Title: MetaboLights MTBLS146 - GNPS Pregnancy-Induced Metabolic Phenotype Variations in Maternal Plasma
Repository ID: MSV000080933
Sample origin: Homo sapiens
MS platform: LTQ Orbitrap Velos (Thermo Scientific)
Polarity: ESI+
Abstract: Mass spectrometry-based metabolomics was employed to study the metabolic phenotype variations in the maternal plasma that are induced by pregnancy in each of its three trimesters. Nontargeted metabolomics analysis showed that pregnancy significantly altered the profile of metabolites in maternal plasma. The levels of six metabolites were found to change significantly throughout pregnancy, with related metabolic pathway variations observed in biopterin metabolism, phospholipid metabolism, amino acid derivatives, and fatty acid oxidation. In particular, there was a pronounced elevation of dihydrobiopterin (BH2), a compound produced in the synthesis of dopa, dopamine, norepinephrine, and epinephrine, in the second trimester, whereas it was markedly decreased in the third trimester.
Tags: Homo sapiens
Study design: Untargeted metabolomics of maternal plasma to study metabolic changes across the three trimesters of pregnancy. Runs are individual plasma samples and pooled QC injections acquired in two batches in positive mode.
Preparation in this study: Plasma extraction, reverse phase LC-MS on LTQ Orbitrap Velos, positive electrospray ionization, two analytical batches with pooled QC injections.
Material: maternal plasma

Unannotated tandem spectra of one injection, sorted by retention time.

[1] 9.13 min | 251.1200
[191.0075,5];
[204.9498,9];
[207.0945,6];
[219.0152,22];
[223.0099,100];
[233.1500,14]

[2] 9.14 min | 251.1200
[191.0460,5];
[205.0297,10];
[207.1242,5];
[219.0186,20];
[223.0242,100];
[233.1594,14]

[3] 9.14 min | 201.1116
[111.0865,23];
[129.0633,84];
[147.1497,5];
[155.0315,5];
[157.0423,5];
[169.0407,6];
[173.0647,5];
[183.0934,100]

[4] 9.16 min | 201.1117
[111.0787,24];
[129.0770,86];
[147.0671,7];
[155.1176,7];
[169.1038,7];
[173.0640,6];
[183.0836,100]

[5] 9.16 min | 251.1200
[190.9869,5];
[204.9923,9];
[207.0786,5];
[219.0360,23];
[222.9861,100];
[233.1399,13]

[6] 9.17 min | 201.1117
[111.1051,24];
[129.0736,89];
[147.0895,6];
[155.0853,6];
[169.0311,5];
[173.0937,5];
[183.1115,100]

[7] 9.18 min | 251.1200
[190.9210,4];
[204.9875,9];
[207.0897,5];
[219.0011,22];
[222.9965,100];
[233.1392,11]

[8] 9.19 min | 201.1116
[111.1248,24];
[129.0733,85];
[147.0796,6];
[155.1448,6];
[169.1109,7];
[183.0953,100]

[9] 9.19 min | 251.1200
[191.0956,6];
[204.9749,8];
[207.0594,6];
[208.9357,5];
[219.0020,20];
[223.0386,100];
[233.1376,13]

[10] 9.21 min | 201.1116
[111.0835,24];
[129.0901,85];
[147.0519,4];
[155.0856,6];
[169.0331,7];
[173.1123,4];
[183.1509,100]

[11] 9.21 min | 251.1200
[190.9503,5];
[204.9735,7];
[207.0268,5];
[209.0193,5];
[218.9812,20];
[223.0307,100];
[233.1289,13]

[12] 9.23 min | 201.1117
[111.0999,23];
[129.0393,79];
[147.0609,6];
[155.0703,6];
[169.0557,8];
[173.0937,4];
[183.0817,100]

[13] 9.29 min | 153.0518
[83.1192,6];
[93.1042,10];
[107.0708,16];
[109.1359,9];
[111.1374,21];
[121.0648,100];
[123.0668,6];
[125.1288,44];
[135.0618,77];
[139.0413,10]

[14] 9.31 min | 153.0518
[97.0308,4];
[111.1334,16];
[121.0643,100];
[125.1000,40];
[135.1035,71];
[139.1014,9]

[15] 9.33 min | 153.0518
[81.0773,4];
[93.0733,12];
[107.1267,15];
[121.0491,100];
[123.0664,4];
[125.1665,43];
[135.0946,78];
[136.0769,5];
[139.0707,10]

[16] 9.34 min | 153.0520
[83.0797,6];
[109.0969,9];
[121.0697,100];
[123.0222,4];
[125.0889,39];
[135.0949,78]

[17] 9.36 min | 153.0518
[83.1116,4];
[107.1350,13];
[111.1152,16];
[121.0697,100];
[123.0887,5];
[125.0905,45];
[135.0648,86];
[136.0279,6];
[139.0661,7]

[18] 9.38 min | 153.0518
[107.1386,14];
[109.1263,8];
[111.1493,15];
[121.0847,100];
[125.1083,45];
[135.1123,84];
[138.9967,11]

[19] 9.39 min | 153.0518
[97.0582,5];
[111.0549,16];
[121.0346,100];
[125.0601,40];
[135.0666,75];
[139.0214,7]

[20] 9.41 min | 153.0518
[97.1080,5];
[107.0703,15];
[109.1382,9];
[121.0584,100];
[125.0760,30];
[135.0882,77];
[139.1284,9]

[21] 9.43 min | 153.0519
[107.1281,14];
[111.1149,13];
[121.0667,100];
[123.0504,4];
[125.0930,41];
[135.0923,74];
[136.0841,4];
[138.9900,8]

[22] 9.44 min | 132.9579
[86.0449,6];
[87.0420,12];
[88.0736,5];
[88.9535,100];
[101.0401,47];
[105.1006,18];
[115.1185,5]

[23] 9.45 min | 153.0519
[95.1322,5];
[107.1320,16];
[109.0902,7];
[111.0695,14];
[121.0762,100];
[125.0768,37];
[135.1077,78];
[139.0625,7]

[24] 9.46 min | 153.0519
[83.1147,4];
[93.1130,11];
[95.0975,6];
[107.1155,15];
[109.1486,9];
[111.1186,17];
[121.0558,100];
[125.0429,42];
[135.0690,79];
[139.1100,9]

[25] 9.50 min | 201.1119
[111.1024,25];
[129.0717,90];
[147.0544,6];
[155.0900,4];
[169.0909,6];
[183.0837,100]

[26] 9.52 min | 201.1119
[111.1095,25];
[129.0890,87];
[147.0756,6];
[155.0767,5];
[169.0783,7];
[183.1255,100]

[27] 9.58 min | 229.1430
[111.1133,8];
[129.1037,38];
[147.0851,45];
[181.1180,13];
[193.0931,13];
[197.1087,8];
[211.1398,100]

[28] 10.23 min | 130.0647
[74.0734,35];
[84.0886,100];
[85.0263,8];
[86.0582,13];
[86.9555,35];
[88.0864,12];
[98.0400,9];
[102.1408,23];
[112.0767,21];
[113.1526,10]

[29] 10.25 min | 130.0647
[74.1029,33];
[84.1120,100];
[85.0759,6];
[86.0412,10];
[86.9992,36];
[99.0775,8];
[113.1125,15]

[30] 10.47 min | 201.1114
[111.0885,26];
[129.0606,91];
[145.1331,4];
[147.0801,5];
[159.1732,4];
[169.0945,5];
[173.1101,8];
[183.0858,100]

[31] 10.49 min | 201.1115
[111.0744,28];
[129.0497,84];
[145.0795,5];
[147.0547,7];
[159.1021,4];
[169.0599,4];
[173.1843,8];
[183.0993,100]

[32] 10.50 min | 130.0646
[84.0834,100];
[85.1121,5];
[86.0551,7];
[87.0778,20];
[98.0741,8]

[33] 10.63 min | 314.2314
[135.1572,11];
[153.1477,21];
[255.2369,100]

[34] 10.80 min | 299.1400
[226.1195,9];
[239.1507,16];
[240.1602,20];
[254.1948,15];
[255.2014,13];
[257.1867,17];
[271.2229,100];
[281.2377,12];
[282.1941,16];
[284.1606,28]

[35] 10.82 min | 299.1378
[226.1395,12];
[239.1703,18];
[240.1867,23];
[254.1918,15];
[255.2239,17];
[257.1789,16];
[271.2137,100];
[281.2188,12];
[282.1862,15];
[284.1939,29]

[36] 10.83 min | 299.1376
[226.1917,14];
[239.1804,18];
[240.2020,23];
[254.2129,16];
[255.2449,18];
[257.2242,17];
[271.2489,100];
[281.2570,13];
[282.2025,14];
[284.2339,28]

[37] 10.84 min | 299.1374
[226.1644,13];
[239.1963,18];
[240.1879,22];
[254.2120,15];
[255.2520,15];
[257.2251,19];
[271.2233,100];
[272.2043,12];
[282.2324,15];
[284.2163,27]

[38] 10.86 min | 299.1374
[226.1732,13];
[239.1533,18];
[240.1828,23];
[254.1826,17];
[255.2098,17];
[257.2297,17];
[271.2153,100];
[281.2681,12];
[282.1995,16];
[284.1721,28]

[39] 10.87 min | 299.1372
[226.1544,12];
[239.2100,19];
[240.1815,22];
[254.2076,16];
[255.2014,15];
[257.2115,18];
[271.2431,100];
[281.2540,13];
[282.2146,16];
[284.2171,25]

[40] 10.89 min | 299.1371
[226.1429,12];
[239.1765,18];
[240.1643,23];
[254.1880,16];
[255.2039,18];
[257.1999,16];
[271.1959,100];
[272.1874,12];
[282.1569,18];
[284.1702,25]

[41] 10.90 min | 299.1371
[239.1761,17];
[240.1733,23];
[254.1911,14];
[255.2310,17];
[257.1939,18];
[271.2090,100];
[272.2134,14];
[281.2307,14];
[282.1896,17];
[284.1801,28]

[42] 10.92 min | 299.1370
[226.1802,12];
[239.2016,16];
[240.2084,20];
[254.2503,16];
[255.2628,16];
[257.2265,17];
[271.2711,100];
[281.2690,12];
[282.2389,16];
[284.2343,28]

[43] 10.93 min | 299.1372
[239.1529,17];
[240.1696,21];
[254.1734,17];
[255.1930,20];
[257.1927,18];
[271.2072,100];
[272.1748,12];
[281.2374,16];
[282.1844,16];
[284.1684,29]

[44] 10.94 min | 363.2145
[121.1150,11];
[241.2024,9];
[267.2956,30];
[269.2996,15];
[281.3027,16];
[291.3129,19];
[297.3001,23];
[309.3318,66];
[327.3150,100];
[345.3335,65]

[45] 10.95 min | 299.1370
[239.1573,17];
[240.1502,22];
[254.2159,16];
[255.2133,18];
[257.1999,17];
[271.2050,100];
[272.2210,13];
[281.2461,16];
[282.1959,16];
[284.1967,29]

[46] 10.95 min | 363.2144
[121.0751,12];
[267.2140,31];
[269.2442,15];
[279.2579,9];
[281.2484,15];
[291.2222,18];
[297.2522,23];
[309.2292,67];
[327.2763,100];
[345.2799,67]

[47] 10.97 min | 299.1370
[226.1622,13];
[239.2231,18];
[240.2054,22];
[254.1942,16];
[255.2557,16];
[257.2331,16];
[271.2200,100];
[281.2629,15];
[282.2228,17];
[284.2393,27]

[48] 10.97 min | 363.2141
[121.1577,11];
[241.2154,10];
[267.2436,28];
[269.2413,15];
[281.2984,15];
[291.2866,16];
[297.3167,22];
[309.2936,59];
[327.3177,100];
[345.3224,63]

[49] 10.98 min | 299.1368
[226.1462,13];
[239.1770,19];
[240.1876,20];
[254.2015,15];
[255.2401,19];
[257.1999,18];
[271.2057,100];
[281.2642,20];
[282.1906,16];
[284.2124,27]

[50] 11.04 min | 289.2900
[88.1087,27];
[106.1364,100];
[107.1262,8]

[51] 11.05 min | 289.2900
[88.0757,28];
[106.1204,100];
[107.0921,13];
[271.3419,15]

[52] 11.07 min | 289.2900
[88.1217,34];
[106.1462,100];
[107.0813,6];
[271.3203,15]

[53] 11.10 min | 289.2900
[88.1103,39];
[106.1314,100];
[107.0989,7];
[271.3273,37]

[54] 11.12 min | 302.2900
[104.0852,10];
[131.1430,6];
[132.1245,31];
[173.1613,9];
[183.1562,17];
[201.1650,71];
[202.1667,29];
[207.1748,6];
[246.2657,13];
[285.2679,100]

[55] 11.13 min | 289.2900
[88.1379,20];
[102.1705,11];
[106.1441,51];
[244.3277,8];
[270.3686,100];
[271.3668,15]

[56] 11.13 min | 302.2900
[104.0825,16];
[131.1069,9];
[132.0906,46];
[173.1415,13];
[183.1566,20];
[201.1556,88];
[202.1414,38];
[228.1966,9];
[246.2601,15];
[285.2407,100]

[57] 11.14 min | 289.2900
[88.1186,41];
[106.1365,100];
[107.1466,8]

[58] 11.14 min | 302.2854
[104.0816,24];
[131.1223,16];
[132.1193,67];
[173.1552,12];
[183.1346,21];
[201.1511,100];
[202.1504,42];
[228.2239,11];
[246.2607,19];
[285.2635,77]

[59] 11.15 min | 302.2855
[104.1003,29];
[131.0746,21];
[132.1013,84];
[158.1616,13];
[173.1217,13];
[183.1321,24];
[201.1576,100];
[202.1458,45];
[246.2898,17];
[285.2410,75]

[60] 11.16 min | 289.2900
[106.1242,100];
[107.1280,6];
[271.3371,31]
